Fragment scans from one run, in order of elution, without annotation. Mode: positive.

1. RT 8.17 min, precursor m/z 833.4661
(184.0703 1000);(158.9593 341);(226.9522 260);(830.5975 248);(384.2695 230);(120.0938 199);(620.4457 187);(674.5120 184);(124.9997 181);(501.2165 163);(493.1802 160);(267.0897 157);(288.9194 148);(479.2478 139)

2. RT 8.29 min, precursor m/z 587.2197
(587.2283 1000);(543.2400 132);(484.2149 121);(528.2166 114);(527.2066 100);(573.9995 94);(530.2111 92);(390.3014 91);(261.1006 89);(511.2082 84);(200.9520 80);(302.2250 80);(584.3926 78);(550.9768 74)

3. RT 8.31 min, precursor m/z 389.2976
(179.1430 1000);(105.0680 480);(123.0794 437);(119.0869 357);(163.1116 292);(333.2393 286);(149.0955 255);(178.1333 240);(177.1252 206);(124.0858 203);(109.9704 200);(135.0825 194);(170.1086 194);(123.1134 191)

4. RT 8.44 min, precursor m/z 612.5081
(297.2040 1000);(239.2351 819);(177.1639 514);(195.1751 372);(359.8433 350);(431.2481 322);(349.3096 317);(123.1245 311);(239.0905 311);(610.3693 300);(201.1746 290);(294.3127 290);(390.9144 290);(610.5048 290)

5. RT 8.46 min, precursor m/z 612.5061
(297.2017 1000);(195.1740 500);(298.2072 475);(132.9590 328);(341.1819 323);(129.9880 303);(200.9509 303);(193.1605 293);(211.1261 293);(239.2297 293);(255.1436 293);(241.1381 288);(273.0024 278);(177.1641 273)

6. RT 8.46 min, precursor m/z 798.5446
(184.0737 1000);(781.5632 135);(443.2668 124);(456.9499 100);(780.5569 95);(782.5655 91);(410.2833 89);(441.1235 89);(124.9975 86);(305.0160 79);(693.4568 79);(158.9624 76);(161.0998 76);(117.0664 74)

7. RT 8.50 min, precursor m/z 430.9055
(158.9631 1000);(215.1081 219);(428.3026 185);(332.1924 172);(226.9517 156);(387.2481 146);(229.0797 122);(429.3117 119);(268.0305 116);(333.2010 103);(215.8192 76);(262.2173 53)

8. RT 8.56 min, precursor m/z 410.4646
(267.1255 1000);(186.2181 970);(176.9957 882);(242.2803 867);(214.2537 824);(268.0370 794);(184.0694 735);(151.0689 721);(231.1143 706);(222.9375 691);(242.9246 691);(252.1295 617);(359.2472 603);(377.3336 588)

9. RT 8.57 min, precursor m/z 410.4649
(410.4688 1000);(186.2160 215);(242.2787 111);(159.1181 97);(238.1438 76);(120.9787 62);(224.0920 57);(167.0752 55);(145.1068 54);(158.9651 25)

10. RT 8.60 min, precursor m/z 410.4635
(242.2774 1000);(244.2854 967);(177.9955 935);(243.2911 902);(179.0725 836);(157.0989 803);(248.9358 672);(271.3088 672);(396.3481 590);(270.3165 541);(309.1946 312)

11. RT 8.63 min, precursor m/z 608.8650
(200.9530 1000);(226.9485 318);(248.0325 204);(603.5167 204);(336.9244 192);(234.1563 176);(158.9601 170);(333.1981 167);(253.1043 160);(538.5568 151);(539.3607 151);(412.2054 148);(310.9311 145);(111.0796 141)

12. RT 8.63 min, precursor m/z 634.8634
(226.9542 1000);(158.9652 309);(362.9264 213);(420.8785 141);(431.3278 134);(365.2668 127);(338.1057 122);(353.2792 122);(386.2274 117);(298.9200 110);(131.0820 108);(228.9657 108);(327.2635 108);(347.9022 108)

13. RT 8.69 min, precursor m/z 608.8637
(200.9507 1000);(606.4482 210);(607.2620 186);(249.1619 175);(226.9480 160);(267.2072 154);(336.9338 154);(292.9116 142);(158.9587 133);(281.1252 133);(107.9659 130);(280.2982 130);(320.8683 130);(354.3083 124)

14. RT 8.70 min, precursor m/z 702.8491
(226.9513 1000);(502.8716 152);(203.1159 137);(158.9654 135);(362.9727 135);(200.9491 132);(427.0519 127);(465.3011 125);(343.2663 120);(140.1422 115);(233.1796 115);(174.9500 110);(672.5762 110);(700.4298 108)

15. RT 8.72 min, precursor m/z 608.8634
(200.9529 1000);(606.8995 285);(150.1286 222);(226.9524 210);(605.3365 192);(336.9359 168);(367.1365 165);(541.1460 159);(235.1195 156);(158.9627 153);(367.0984 147);(606.3995 141);(467.2480 138);(294.9350 135)

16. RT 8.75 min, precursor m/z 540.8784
(200.9518 1000);(135.0186 182);(226.9475 179);(472.3723 179);(497.2820 179);(251.1638 176);(487.2765 173);(367.2126 166);(135.0418 147);(433.4669 143);(234.9455 140);(407.2823 127);(538.5933 111);(498.3654 91)

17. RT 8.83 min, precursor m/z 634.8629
(226.9498 1000);(158.9637 426);(632.4657 148);(151.1498 146);(362.9354 138);(181.1637 130);(452.9477 127);(633.1616 127);(294.9392 125);(308.9007 125);(366.9126 125);(354.3644 122);(504.8952 122);(295.1946 114)

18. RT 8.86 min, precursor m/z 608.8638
(200.9524 1000);(336.9291 353);(226.9506 274);(289.3629 177);(158.9676 154);(157.1062 132);(209.0782 125);(123.0473 115);(164.9188 113);(194.0883 113);(180.1124 110);(339.1451 108);(547.3526 108);(201.0073 105)

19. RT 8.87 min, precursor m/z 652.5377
(226.9509 1000);(309.2037 468);(200.9508 347);(159.9627 312);(294.9482 266);(620.4163 262);(174.9531 245);(207.1779 216);(213.1205 213);(650.5372 213);(158.9617 209);(242.9354 206);(265.2489 206);(267.2688 199)

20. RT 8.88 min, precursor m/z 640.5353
(638.5345 1000);(297.2032 814);(226.9558 541);(513.3683 407);(300.9011 332);(213.1146 302);(175.1473 273);(301.2119 273);(268.9372 267);(531.1000 267);(249.2496 262);(375.2414 250);(153.1651 244);(571.3938 244)

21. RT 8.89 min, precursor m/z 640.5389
(640.5483 1000);(297.2063 189);(298.2061 140);(215.1505 96);(356.2664 96);(226.9480 91);(201.1918 88);(337.1948 88);(285.2747 83);(614.0142 83);(149.1356 80);(352.9274 80);(336.9251 77);(200.9548 76)

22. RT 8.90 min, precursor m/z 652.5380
(652.5459 1000);(158.9602 445);(109.1104 187);(174.9515 184);(226.9504 173);(310.9247 170);(107.9659 161);(212.0934 159);(309.2013 159);(385.2148 156);(242.9281 153);(295.9371 147);(165.1656 139);(650.6576 136)

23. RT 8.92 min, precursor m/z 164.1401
(135.1033 1000);(134.0967 703);(149.1197 282);(121.0863 244);(148.1115 218);(164.1434 218);(120.0818 192);(106.0658 162);(91.0591 135);(108.0735 126);(122.0956 94);(136.1054 94);(119.0724 92);(119.0581 81)

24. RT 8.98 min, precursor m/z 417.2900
(385.2712 1000);(386.2762 217);(417.2948 200);(387.2828 157);(146.9657 120);(364.2815 97);(331.2591 91);(179.1413 84);(363.2857 81);(415.2972 76);(150.1255 69);(385.3290 68);(415.2688 66);(356.2133 59)

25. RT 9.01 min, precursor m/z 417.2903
(385.2708 1000);(386.2762 338);(363.2906 154);(150.1238 104);(307.2239 83);(364.3099 76);(349.1779 66);(226.9581 63);(119.0905 62);(135.0786 60);(179.1389 59);(195.0599 56);(195.1350 56);(293.2145 55)

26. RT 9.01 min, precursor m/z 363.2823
(179.1429 1000);(123.0801 956);(307.2252 657);(363.2872 254);(121.1023 189);(124.0851 156);(163.1095 155);(193.1579 144);(105.0732 141);(180.1443 139);(158.9651 128);(109.0665 126);(149.0949 122);(111.0789 121)

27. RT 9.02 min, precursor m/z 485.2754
(417.2951 1000);(385.2743 795);(418.3127 294);(349.3135 158);(418.2867 158);(265.9819 144);(482.4687 144);(176.0360 142);(383.3028 139);(386.2736 136);(236.9077 131);(419.2893 128);(361.1093 125);(155.0278 123)

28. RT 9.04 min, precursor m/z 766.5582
(184.0733 1000);(226.9534 188);(200.9535 101);(185.0750 68);(186.0853 68);(694.8214 65);(430.9267 61);(511.9270 60);(355.2755 58);(362.9248 57);(294.9362 56);(625.8519 55);(535.8489 54);(353.2715 53)

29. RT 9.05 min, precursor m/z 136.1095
(121.0881 1000);(120.0804 574);(106.0669 302);(136.1126 286);(134.0957 283);(105.0566 189);(122.0941 121);(94.0646 87);(119.0760 84);(92.0510 77);(132.0884 74);(60.0659 71);(117.0621 65);(107.0743 45)

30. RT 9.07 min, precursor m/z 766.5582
(184.0736 1000);(226.9551 200);(185.0763 153);(766.5648 144);(430.9073 141);(378.9086 130);(336.9276 104);(158.9631 101);(286.9675 83);(98.9877 78);(631.4793 74);(362.9250 73);(356.9048 70);(420.8801 70)

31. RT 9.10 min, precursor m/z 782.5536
(184.0721 1000);(765.5693 291);(764.5504 240);(336.9165 113);(185.0752 103);(782.5562 86);(226.9512 70);(158.9665 66);(310.9252 57);(423.2800 57);(479.4612 57);(724.5125 55);(585.2338 54);(422.8830 53)

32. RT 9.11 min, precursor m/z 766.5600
(184.0738 1000);(185.0755 176);(362.9285 156);(349.2909 82);(226.9519 73);(427.2363 71);(158.9624 70);(248.8631 70);(608.8068 70);(492.8884 68);(336.9283 67);(397.2433 65);(358.9604 64);(482.3547 60)

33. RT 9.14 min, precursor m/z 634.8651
(226.9515 1000);(158.9610 239);(133.1011 184);(237.1676 168);(347.2663 151);(185.0897 147);(451.8797 147);(247.2047 144);(294.8724 144);(222.1237 140);(228.9517 140);(632.8693 140);(335.2596 137);(175.1496 135)

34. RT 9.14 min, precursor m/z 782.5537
(184.0719 1000);(446.8876 123);(764.5485 118);(581.4742 99);(472.8943 95);(158.9622 94);(380.9445 92);(200.9542 90);(447.1329 90);(185.0735 87);(226.9550 85);(379.9004 85);(364.2277 82);(412.0341 82)

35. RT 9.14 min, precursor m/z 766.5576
(184.0723 1000);(226.9514 208);(185.0780 157);(283.1534 120);(462.8885 115);(763.5328 108);(362.9224 106);(681.4702 96);(288.9257 91);(622.8909 91);(186.0711 89);(430.9169 84);(310.9248 82);(422.9029 80)

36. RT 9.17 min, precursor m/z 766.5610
(393.2949 1000);(184.0717 678);(394.2981 381);(393.3476 117);(226.9511 103);(352.9075 100);(362.9240 94);(395.2997 83);(158.9622 76);(185.0726 73);(127.1087 62);(430.9170 56);(285.0687 51);(489.9098 51)

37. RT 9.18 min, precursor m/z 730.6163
(393.2975 1000);(394.2993 338);(226.9466 194);(395.3047 140);(200.9546 85);(363.3023 71);(336.9350 70);(620.8526 69);(337.2712 65);(359.3001 65);(456.1805 64);(339.2677 61);(310.9218 60);(341.2741 59)

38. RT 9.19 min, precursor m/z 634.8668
(226.9493 1000);(393.3006 235);(158.9632 232);(294.9401 229);(164.1453 191);(158.9859 174);(464.8629 168);(227.9508 162);(572.8314 162);(336.9314 154);(433.2262 151);(229.2032 148);(263.1221 148);(201.1606 145)

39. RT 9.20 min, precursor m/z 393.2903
(149.0226 1000);(281.1728 319);(197.0746 228);(282.1836 224);(261.0681 197);(150.0230 189);(111.0437 181);(390.2617 177);(307.1505 165);(223.1248 110);(281.2550 98)

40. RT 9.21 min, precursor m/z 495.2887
(158.9644 1000);(226.9498 431);(410.1465 384);(220.9363 369);(179.0670 362);(250.1018 362);(200.9574 354);(165.0875 331);(322.3527 315);(439.1906 315);(293.0646 277);(380.3163 269);(393.2909 262);(486.9729 254)

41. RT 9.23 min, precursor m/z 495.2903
(495.2957 1000);(158.9617 346);(226.9487 339);(184.8925 294);(250.1742 178);(455.3308 158);(440.2465 151);(492.2793 140);(327.0361 130);(307.2657 120);(357.1268 120);(428.2409 120);(336.2085 116);(493.2291 116)

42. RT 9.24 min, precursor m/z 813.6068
(443.3118 1000);(336.9277 525);(444.3113 454);(226.9516 200);(472.9042 186);(200.9483 167);(362.9155 142);(406.8443 135);(405.8414 128);(430.9075 128);(618.4846 128);(540.8860 126);(394.3019 124);(277.8975 122)

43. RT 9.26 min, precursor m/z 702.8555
(226.9511 1000);(362.9276 322);(430.9152 295);(200.9536 184);(158.9638 167);(364.9315 130);(289.8607 114);(295.9573 109);(393.2988 109);(472.9040 109);(294.9349 97);(121.1035 95);(176.9799 95);(234.9788 93)

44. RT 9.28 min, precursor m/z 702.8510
(226.9502 1000);(362.9260 221);(158.9649 182);(413.2609 107);(220.1709 100);(107.9658 97);(556.8875 94);(658.8098 94);(227.9456 92);(200.9531 84);(363.9373 81);(362.8512 78);(366.1301 76);(569.0795 74)

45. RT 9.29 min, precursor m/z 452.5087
(385.1715 1000);(252.0886 983);(208.9488 950);(119.0884 917);(448.1192 917);(213.0275 883);(228.2612 867);(301.1343 850);(313.1191 850);(413.2560 800);(450.2112 683);(189.1408 600);(319.0206 584);(450.2704 567)

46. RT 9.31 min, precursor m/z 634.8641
(226.9511 1000);(362.9225 372);(158.9654 314);(294.8660 194);(227.9454 187);(294.9343 166);(430.8680 151);(568.8131 146);(518.2856 135);(561.3244 135);(568.3481 133);(131.0657 131);(71.0418 129);(181.1206 127)

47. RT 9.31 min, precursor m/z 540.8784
(200.9516 1000);(129.9857 164);(159.9752 149);(252.8762 141);(219.0971 136);(320.8571 136);(457.1243 134);(135.0006 119);(538.6154 114);(226.9546 109);(376.2403 104);(539.3408 104);(269.8417 101);(203.1610 99)

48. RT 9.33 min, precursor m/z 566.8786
(226.9512 1000);(158.9653 407);(298.9186 158);(207.0567 136);(393.2899 133);(90.9752 131);(227.9603 126);(252.8816 121);(346.1027 116);(497.8040 114);(294.8655 109);(323.1886 109);(555.3419 109);(362.9298 101)

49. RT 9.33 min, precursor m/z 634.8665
(226.9490 1000);(362.9195 255);(227.9480 146);(364.9382 129);(335.1830 122);(615.6306 122);(158.9653 119);(139.0695 117);(218.9083 112);(491.3292 112);(491.8542 112);(464.2526 110);(448.4593 107);(472.8942 107)

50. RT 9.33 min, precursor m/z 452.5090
(452.5135 1000);(187.0632 148);(151.1444 143);(385.1762 123);(253.1444 116);(413.2566 116);(195.1067 104);(228.2636 99);(450.6535 99);(386.2570 91);(450.2480 81);(162.9386 72);(302.1410 69);(200.9400 52)

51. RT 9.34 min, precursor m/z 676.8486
(200.9516 1000);(336.9226 497);(333.9490 348);(159.9674 260);(226.9492 236);(202.9479 197);(252.0942 191);(515.4795 188);(492.8434 179);(319.2224 176);(277.2683 173);(263.1618 167);(158.9624 164);(673.5446 164)

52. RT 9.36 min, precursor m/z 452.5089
(367.1706 1000);(242.2832 864);(387.2994 818);(263.1659 773);(323.1396 697);(413.2545 621);(204.0956 591);(229.2757 561);(391.3715 561);(393.2162 515);(450.2537 515);(414.2763 500);(198.2303 470)

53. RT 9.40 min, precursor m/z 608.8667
(200.9518 1000);(226.9479 345);(268.9669 135);(336.9304 117);(270.9943 113);(362.9236 107);(158.9597 105);(356.0601 101);(606.3848 101);(249.9071 99);(503.7738 97);(378.9171 91);(268.9421 89);(420.2892 87)

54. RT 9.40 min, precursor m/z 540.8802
(200.9532 1000);(226.9494 366);(158.9623 284);(269.9535 195);(265.9531 185);(129.9860 178);(534.5553 178);(475.2403 175);(239.1187 172);(174.9474 158);(173.0730 152);(538.6767 152);(296.0229 145);(134.9979 139)

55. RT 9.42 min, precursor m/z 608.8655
(200.9508 1000);(226.9499 481);(158.9614 220);(138.1045 157);(228.9591 132);(198.9705 124);(201.9714 120);(249.1772 120);(243.9523 114);(407.3580 112);(607.3151 110);(337.9329 108);(134.9976 106);(310.9358 106)

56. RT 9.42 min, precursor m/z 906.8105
(430.9116 1000);(498.8960 316);(362.9266 272);(634.8679 259);(226.9507 248);(566.8862 245);(540.8903 161);(443.9159 155);(778.9092 153);(552.8368 150);(158.9680 147);(702.8678 147);(782.4178 128);(570.8417 123)

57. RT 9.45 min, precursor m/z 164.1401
(135.1030 1000);(134.0955 839);(149.1198 344);(148.1126 317);(136.1049 288);(164.1407 185);(120.0771 133);(107.0720 129);(121.0856 123);(150.1234 117);(151.0955 117);(145.0968 115);(146.0888 108);(131.0746 98)

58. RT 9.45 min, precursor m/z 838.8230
(430.9117 1000);(362.9207 787);(226.9515 462);(498.9032 417);(566.8925 408);(294.9386 363);(431.9222 283);(466.5329 233);(781.5108 198);(363.9308 188);(228.9617 178);(275.1633 178);(642.8107 178);(311.0054 172)

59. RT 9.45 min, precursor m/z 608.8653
(200.9525 1000);(336.9241 286);(226.9552 227);(159.1177 133);(367.2343 125);(235.1125 117);(472.9029 113);(270.9736 109);(337.9258 109);(129.9901 107);(239.1085 107);(449.3701 107);(541.2967 105);(275.1633 103)

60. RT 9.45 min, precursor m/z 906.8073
(226.9490 1000);(430.9088 563);(362.9272 324);(265.9605 201);(498.9013 201);(566.8848 191);(129.0841 181);(158.9659 181);(636.3283 168);(657.4805 159);(497.0450 155);(625.2870 155);(573.8640 152);(708.8110 152)

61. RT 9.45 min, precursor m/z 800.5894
(800.6001 1000);(150.1234 280);(466.5323 263);(226.9476 236);(441.3066 216);(108.9479 197);(217.1627 181);(200.9541 164);(174.9415 162);(322.8774 159);(492.0440 159);(265.9553 156);(362.9222 145);(648.7480 140)

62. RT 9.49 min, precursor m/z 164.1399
(135.1037 1000);(134.0971 575);(149.1189 188);(132.0840 176);(120.0782 172);(133.0876 163);(164.1417 160);(148.1137 156);(108.0713 134);(118.0591 105);(121.0911 105);(150.1222 93);(107.0703 91);(147.0990 83)

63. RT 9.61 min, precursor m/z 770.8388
(362.9248 1000);(226.9488 776);(430.9155 596);(294.9339 395);(158.9644 279);(227.9484 211);(90.9753 156);(586.8618 141);(363.9272 138);(184.0749 131);(400.1637 131);(590.7347 118);(767.5640 116);(228.9559 113)

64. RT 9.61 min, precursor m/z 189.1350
(149.1192 1000);(134.0966 863);(135.0995 196);(160.1136 196);(148.1103 168);(173.1197 168);(146.0944 161);(145.0874 152);(136.1143 149);(147.9540 140);(172.1182 137);(151.1323 134);(174.1227 134);(106.8992 124)

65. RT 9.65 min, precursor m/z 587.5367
(226.9487 1000);(176.9401 773);(252.2053 681);(256.8535 639);(158.9650 619);(265.9623 598);(540.8804 598);(315.1930 588);(537.8585 578);(228.9511 567);(254.8608 567);(401.9297 557);(336.9264 536);(529.4539 536)

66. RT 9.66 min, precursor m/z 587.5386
(181.0782 1000);(249.1589 967);(243.9373 950);(174.9527 884);(226.9494 850);(362.9199 784);(158.9703 767);(216.9437 750);(135.0025 717);(568.2972 717);(200.9526 700);(404.9188 700);(336.9136 683);(225.1721 650)

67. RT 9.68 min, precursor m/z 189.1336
(134.0961 1000);(149.1194 709);(133.8418 205);(174.1191 162);(160.1040 135);(123.0826 132);(158.1006 129);(175.1184 124);(135.1050 121);(173.1075 121);(106.9077 86)

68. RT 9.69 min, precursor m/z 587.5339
(336.9266 1000);(226.9506 884);(540.8909 642);(584.3875 611);(385.1638 569);(382.8278 537);(393.3187 537);(472.8826 537);(315.2039 526);(449.2280 516);(474.9535 516);(584.2143 516);(277.1616 505);(158.9626 484)

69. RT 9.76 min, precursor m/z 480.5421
(480.5455 1000);(129.9880 171);(445.5149 155);(395.1122 131);(183.0649 123);(441.2991 120);(158.9650 112);(415.1917 112);(174.9576 101);(383.1702 99);(413.1949 99);(231.0658 96);(421.2231 93);(477.2936 93)

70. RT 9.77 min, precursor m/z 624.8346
(226.9529 1000);(200.9518 567);(216.9242 512);(336.9237 464);(158.9668 269);(227.9514 243);(362.9237 240);(294.9385 216);(285.9267 195);(322.2096 172);(285.1062 169);(270.9708 153);(243.9331 150);(440.0291 145)

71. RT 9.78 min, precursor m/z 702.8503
(226.9499 1000);(430.9099 234);(362.9276 214);(294.9395 193);(158.9648 135);(227.9537 71);(136.1145 55);(228.9536 50);(393.2989 50);(200.9642 49);(563.8598 48);(385.2653 47);(362.3585 42);(699.5029 41)

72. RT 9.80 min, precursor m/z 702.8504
(226.9500 1000);(362.9249 338);(158.9639 193);(363.9398 99);(336.9299 88);(498.8995 83);(430.9105 76);(446.9065 67);(589.4204 63);(227.0390 62);(227.9796 60);(295.9436 58);(362.3466 58);(228.9562 57)

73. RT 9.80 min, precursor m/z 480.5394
(242.2768 1000);(123.0406 861);(235.0885 800);(217.1251 785);(343.1294 692);(200.9573 677);(230.9268 677);(370.1124 631);(393.2473 631);(330.1420 600);(431.2648 600);(478.2594 600);(264.1285 538);(349.1572 508)

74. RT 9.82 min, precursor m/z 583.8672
(226.9518 1000);(243.9386 439);(158.9626 412);(379.9166 263);(175.9523 189);(242.9227 184);(421.3499 182);(308.9178 179);(241.9733 177);(559.6520 162);(129.9835 157);(244.9467 151);(174.9578 149);(304.9779 144)

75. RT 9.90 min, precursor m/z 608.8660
(200.9537 1000);(226.9544 144);(158.9623 140);(197.9813 124);(411.3372 108);(590.9882 108);(265.9714 106);(268.9419 106);(420.8934 97);(90.9832 95);(242.9212 95);(227.0665 93);(374.9107 93);(506.2158 90)

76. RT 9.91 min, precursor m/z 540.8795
(200.9534 1000);(130.9727 210);(197.9841 179);(298.9303 146);(158.9629 140);(226.9542 140);(237.1073 140);(173.0862 138);(135.0050 132);(268.9377 132);(539.2498 132);(129.9836 130);(249.1653 127);(265.9532 122)

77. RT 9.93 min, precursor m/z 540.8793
(200.9534 1000);(270.9807 225);(378.9196 166);(175.9567 156);(197.9724 153);(136.1145 141);(201.9601 130);(337.0153 130);(158.9631 128);(202.9569 125);(336.9325 110);(135.0023 107);(320.8608 105);(407.2657 102)

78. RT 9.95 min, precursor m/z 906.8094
(430.9131 1000);(566.8941 875);(498.9009 838);(226.9508 558);(362.9271 515);(227.9493 335);(158.9590 274);(634.8771 274);(354.9075 244);(906.8226 229);(469.9052 207);(294.9370 201);(353.0877 180);(623.8511 177)

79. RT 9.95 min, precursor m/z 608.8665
(200.9506 1000);(226.9480 295);(158.9646 162);(336.9235 149);(135.0012 136);(605.4285 116);(270.9677 109);(366.8919 102);(90.9754 95);(243.9479 94);(179.0696 90);(202.9540 90);(265.9706 90);(268.9420 87)

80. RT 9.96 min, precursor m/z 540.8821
(200.9517 1000);(158.9596 315);(208.1325 229);(132.9889 200);(510.8506 191);(270.9775 188);(129.9904 159);(226.9485 156);(203.0249 153);(242.9277 150);(384.8433 150);(252.9708 144);(352.1721 144);(363.2567 138)

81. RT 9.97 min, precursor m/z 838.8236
(430.9152 1000);(226.9510 526);(362.9260 505);(294.9334 370);(498.9036 297);(432.9034 139);(501.9124 98);(363.9298 97);(201.9518 92);(430.9884 88);(772.8236 83);(660.0877 81);(574.4523 80);(422.8632 75)

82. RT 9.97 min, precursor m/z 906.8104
(430.9116 1000);(226.9509 661);(498.9015 514);(362.9275 402);(566.8885 255);(567.9000 201);(354.8891 143);(634.8757 143);(363.9231 128);(495.8627 120);(337.9296 118);(399.2097 118);(635.8887 118);(379.9170 116)

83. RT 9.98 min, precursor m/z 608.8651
(200.9521 1000);(336.9233 417);(226.9514 340);(265.9614 212);(201.9547 181);(311.9406 119);(244.9764 114);(310.9257 114);(577.3752 109);(394.8794 103);(576.8971 103);(135.0024 100);(160.9738 93);(607.2842 93)

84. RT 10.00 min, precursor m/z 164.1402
(135.1037 1000);(134.0959 798);(149.1222 343);(148.1117 300);(164.1434 267);(136.1086 183);(106.0629 162);(151.1251 120);(121.0872 112);(91.0589 110);(120.0817 105);(119.0710 98);(95.9113 87);(150.1164 82)

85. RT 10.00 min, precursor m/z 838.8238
(226.9514 1000);(430.9132 991);(498.9014 819);(362.9259 722);(566.8866 413);(363.9253 360);(294.9366 288);(158.9612 281);(431.9153 278);(173.0753 167);(258.8925 155);(556.8495 155);(499.9153 151);(422.8790 146)

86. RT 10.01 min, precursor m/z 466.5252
(425.2067 1000);(162.9415 954);(329.1700 863);(405.1559 863);(408.2020 803);(279.9881 742);(262.1496 682);(307.1783 621);(299.2496 606);(401.2556 606);(403.2434 606);(226.9550 591);(329.2350 591);(464.3093 591)

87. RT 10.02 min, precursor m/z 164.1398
(135.1035 1000);(134.0962 336);(136.1091 228);(121.0880 151);(120.0802 146);(148.1124 128);(146.0961 106);(107.0784 83);(122.0888 81);(94.0610 77);(150.1262 73);(115.0575 72);(93.0562 69);(136.9539 65)

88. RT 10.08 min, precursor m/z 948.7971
(226.9498 1000);(430.9064 307);(746.8470 271);(676.8610 265);(609.8865 259);(295.1013 233);(90.9942 214);(541.9730 214);(857.7675 195);(677.8538 192);(583.8568 176);(446.8819 172);(608.8766 169);(485.8964 166)

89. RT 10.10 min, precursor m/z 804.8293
(226.9486 1000);(362.9198 346);(498.9104 252);(158.9622 240);(294.9291 172);(200.9504 164);(556.8581 152);(464.9199 134);(462.8688 131);(464.8726 131);(566.8827 118);(472.9057 114);(375.1559 106);(249.2146 98)

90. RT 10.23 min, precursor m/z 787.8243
(226.9508 1000);(378.9210 654);(362.9167 487);(265.9687 383);(158.9622 366);(446.9019 319);(379.9164 215);(420.8799 208);(270.9936 198);(394.8865 195);(336.9236 181);(498.9134 178);(243.9460 174);(472.8974 174)

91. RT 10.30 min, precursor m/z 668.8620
(226.9525 1000);(566.8863 244);(532.8912 185);(430.9141 181);(498.8688 175);(394.8851 173);(165.0725 161);(634.8712 136);(619.1245 132);(327.9047 130);(362.9323 128);(242.9265 126);(393.9353 126);(468.3589 126)

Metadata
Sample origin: Acropora yongei
Mass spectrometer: maXis
Preparation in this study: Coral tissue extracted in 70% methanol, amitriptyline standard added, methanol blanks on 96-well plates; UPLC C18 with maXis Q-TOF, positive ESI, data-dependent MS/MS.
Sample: method: C18 UPLC, positive ESI, maXis Q-TOF; material: coral tissue extract; extract: 70% methanol
Title: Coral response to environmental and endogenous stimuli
